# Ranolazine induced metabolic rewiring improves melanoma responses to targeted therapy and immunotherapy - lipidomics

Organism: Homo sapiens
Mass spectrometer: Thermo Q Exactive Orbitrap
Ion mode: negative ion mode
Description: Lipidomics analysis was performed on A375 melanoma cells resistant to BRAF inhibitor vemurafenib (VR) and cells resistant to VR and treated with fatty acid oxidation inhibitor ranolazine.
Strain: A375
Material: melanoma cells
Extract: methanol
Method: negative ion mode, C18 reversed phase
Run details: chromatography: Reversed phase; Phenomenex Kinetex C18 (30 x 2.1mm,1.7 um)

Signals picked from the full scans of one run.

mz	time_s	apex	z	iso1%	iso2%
139.0866	89	8.0e3	-	-	-
445.2082	89	7.4e3	-	-	-
383.2806	89	7.0e3	-	-	-
216.9985	89	1.1e4	-	-	-
517.2658	89	9.4e3	-	-	-
311.1504	89	7.8e3	-	-	-
136.0393	89	7.6e3	-	-	-
267.1604	89	7.3e3	-	-	-
531.2814	89	7.3e3	-	-	-
489.2344	89	5.7e3	-	-	-
487.6500	90	1.1e5	2	33	-
232.0614	90	9.3e3	-	-	-
317.1245	90	7.0e3	-	-	-
255.2461	90	1.4e4	-	-	-
297.1711	90	8.2e3	-	-	-
265.1812	90	7.3e3	-	-	-
179.8595	90	7.2e3	-	-	-
212.9103	90	6.7e3	-	-	-
1055.6362	91	1.4e4	-	-	-
1408.0207	91	1.1e4	-	-	-
399.2027	91	9.9e3	-	-	-
167.1433	91	8.2e3	-	-	-
289.1661	91	7.3e3	-	-	-
231.1239	91	7.0e3	-	-	-
477.2341	91	6.7e3	-	-	-
314.2423	91	5.6e3	-	-	-
1408.1872	91	1.4e4	-	-	-
169.0499	91	1.0e4	-	-	-
341.1793	91	7.8e3	-	-	-
261.1348	91	7.1e3	-	-	-
389.2913	92	1.0e5	1	28	-
417.3226	92	8.8e4	1	30	-
475.2552	92	1.3e4	-	-	-
283.1377	92	9.0e3	-	-	-
303.1453	92	8.3e3	-	-	-
240.9685	92	8.0e3	-	-	-
212.8491	92	7.6e3	-	-	-
325.1663	92	7.6e3	-	-	-
127.0137	92	6.4e3	-	-	-
146.0449	92	6.3e3	-	-	-
287.2230	92	2.1e4	-	-	-
397.2596	92	7.5e3	-	-	-
182.8560	92	7.1e3	-	-	-
485.2395	92	6.9e3	-	-	-
180.0659	92	7.1e3	-	-	-
521.1822	93	1.3e4	-	-	-
373.2234	93	8.5e3	-	-	-
355.2130	93	8.4e3	-	-	-
281.1760	93	8.2e3	-	-	-
130.0579	93	8.1e3	-	-	-
241.1809	93	1.2e5	-	-	-
401.3024	93	9.7e4	1	23	-
788.5461	93	2.0e4	-	-	-
351.1201	93	1.5e4	-	-	-
399.2752	93	9.5e3	-	-	-
500.6580	94	6.0e4	2	54	-
226.1448	94	8.7e3	-	-	-
427.2338	94	7.7e3	-	-	-
251.0598	94	7.7e3	-	-	-
339.1199	94	1.7e4	-	-	-
141.0538	94	1.2e4	-	-	-
202.0288	94	1.1e4	-	-	-
413.2549	94	8.0e3	-	-	-
166.0502	94	6.9e3	-	-	-
371.2443	94	1.7e4	-	-	-
389.2550	94	1.3e4	-	-	-
395.2441	95	2.1e4	-	-	-
216.9985	95	1.0e4	-	-	-
249.1497	95	9.9e3	-	-	-
303.1816	95	8.8e3	-	-	-
317.1243	95	8.5e3	-	-	-
191.1072	95	2.8e4	-	-	-
230.9771	95	1.5e4	-	-	-
369.1922	95	1.0e4	-	-	-
517.3019	95	1.0e4	-	-	-
501.3073	95	7.4e3	-	-	-
401.2547	95	7.1e3	-	-	-
215.0511	95	7.0e3	-	-	-
228.1604	95	7.0e3	-	-	-
195.1134	95	6.8e3	-	-	-
228.9790	95	2.7e4	-	-	-
157.0973	95	7.4e3	-	-	-
534.9849	96	2.4e4	-	-	-
506.9899	96	2.3e4	-	-	-
442.9937	96	2.2e4	-	-	-
392.9767	96	2.1e4	-	-	-
457.2812	96	1.1e4	-	-	-
327.2656	96	9.9e3	-	-	-
369.2649	96	9.7e3	-	-	-
281.1396	96	8.6e3	-	-	-
431.1925	96	7.4e3	-	-	-
525.2500	96	5.2e4	1	40	-
242.1841	96	2.1e4	-	-	-
445.2810	96	9.6e3	-	-	-
345.1922	96	9.0e3	-	-	-
339.1816	96	8.4e3	-	-	-
441.3223	96	8.2e3	-	-	-
473.2189	96	8.1e3	-	-	-
525.6657	97	4.2e4	2	55	-
307.1588	97	1.3e4	-	-	-
789.5486	97	9.8e3	-	-	-
221.0669	97	7.5e3	-	-	-
323.1860	97	6.9e3	-	-	-
283.2483	97	6.5e3	-	-	-
346.2966	98	4.1e4	-	-	-
237.1496	98	1.2e4	-	-	-
228.1685	98	8.9e3	-	-	-
431.3493	98	8.6e3	-	-	-
212.8491	98	7.2e3	-	-	-
307.0779	98	1.5e4	-	-	-
471.2605	98	1.0e4	-	-	-
429.2495	98	1.0e4	-	-	-
347.1513	98	9.8e3	-	-	-
182.8610	98	8.7e3	-	-	-
461.2758	98	8.6e3	-	-	-
305.1609	98	8.6e3	-	-	-
311.1867	98	8.5e3	-	-	-
350.1258	99	3.1e4	-	-	-
404.1506	99	1.7e4	-	-	-
238.9126	99	1.3e4	-	-	-
719.3442	99	1.2e4	-	-	-
312.2265	99	1.1e4	-	-	-
533.2963	99	7.5e3	-	-	-
130.0399	99	7.1e3	-	-	-
521.1820	99	5.6e4	1	31	-
229.1807	99	1.5e4	-	-	-
149.0810	99	1.0e4	-	-	-
289.0870	99	1.0e4	-	-	-
397.2596	99	9.9e3	-	-	-
519.2809	99	7.9e3	-	-	-
126.0548	99	7.6e3	-	-	-
221.0817	99	7.5e3	-	-	-
209.1292	99	6.8e3	-	-	-
172.1416	100	4.2e4	-	-	-
269.1509	100	7.9e3	-	-	-
167.1433	100	6.4e3	-	-	-
270.1643	100	6.1e3	-	-	-
194.0817	100	4.9e4	-	-	-
148.9692	100	1.0e4	-	-	-
209.1543	100	9.2e3	-	-	-
166.0502	100	8.0e3	-	-	-
231.9785	100	8.0e3	-	-	-
181.1591	100	7.7e3	-	-	-
405.2130	100	7.7e3	-	-	-
325.0787	100	1.9e4	-	-	-
309.1537	100	1.4e4	-	-	-
389.2550	100	1.4e4	-	-	-
309.2073	101	1.8e4	-	-	-
538.6733	101	1.8e4	-	-	-
507.6651	101	1.2e4	-	-	-
517.2655	101	9.3e3	-	-	-
351.2177	101	7.7e3	-	-	-
243.1965	101	2.7e4	-	-	-
253.1081	101	9.5e3	-	-	-
132.9223	101	8.6e3	-	-	-
475.2912	101	8.2e3	-	-	-
339.1814	101	8.2e3	-	-	-
195.1134	101	7.0e3	-	-	-
382.1306	102	1.1e4	-	-	-
441.2859	102	9.1e3	-	-	-
367.2491	102	9.0e3	-	-	-
153.0660	102	8.0e3	-	-	-
239.0672	102	9.7e3	-	-	-
341.1608	102	9.6e3	-	-	-
361.2234	102	8.1e3	-	-	-
191.1283	103	3.5e4	-	-	-
228.1603	103	7.2e3	-	-	-
255.2465	103	1.7e4	-	-	-
277.1848	103	1.6e4	-	-	-
399.3116	103	1.0e4	-	-	-
267.1240	103	1.0e4	-	-	-
513.6653	103	1.3e4	-	-	-
130.0399	103	7.8e3	-	-	-
256.2000	104	3.3e4	-	-	-
459.2240	104	9.7e3	-	-	-
503.2865	104	9.4e3	-	-	-
478.2529	104	9.7e3	-	-	-
251.0597	104	9.3e3	-	-	-
231.9784	104	9.0e3	-	-	-
127.0752	104	8.5e3	-	-	-
494.2528	104	1.6e4	-	-	-
569.2742	104	1.4e4	-	-	-
303.1452	104	9.7e3	-	-	-
383.2442	104	9.6e3	-	-	-
200.1368	104	9.0e3	-	-	-
1004.3390	105	1.9e4	-	-	-
489.2498	105	1.2e4	-	-	-
177.9674	105	7.4e3	-	-	-
642.3289	105	2.1e4	-	-	-
477.2703	105	1.2e4	-	-	-
307.1924	105	1.2e4	-	-	-
348.2757	105	8.4e3	-	-	-
477.2339	105	7.9e3	-	-	-
221.0668	105	7.6e3	-	-	-
517.3018	106	1.1e4	-	-	-
519.2816	106	8.4e3	-	-	-
397.2962	106	7.0e3	-	-	-
343.1765	106	1.4e4	-	-	-
321.1743	106	1.1e4	-	-	-
399.2026	106	1.0e4	-	-	-
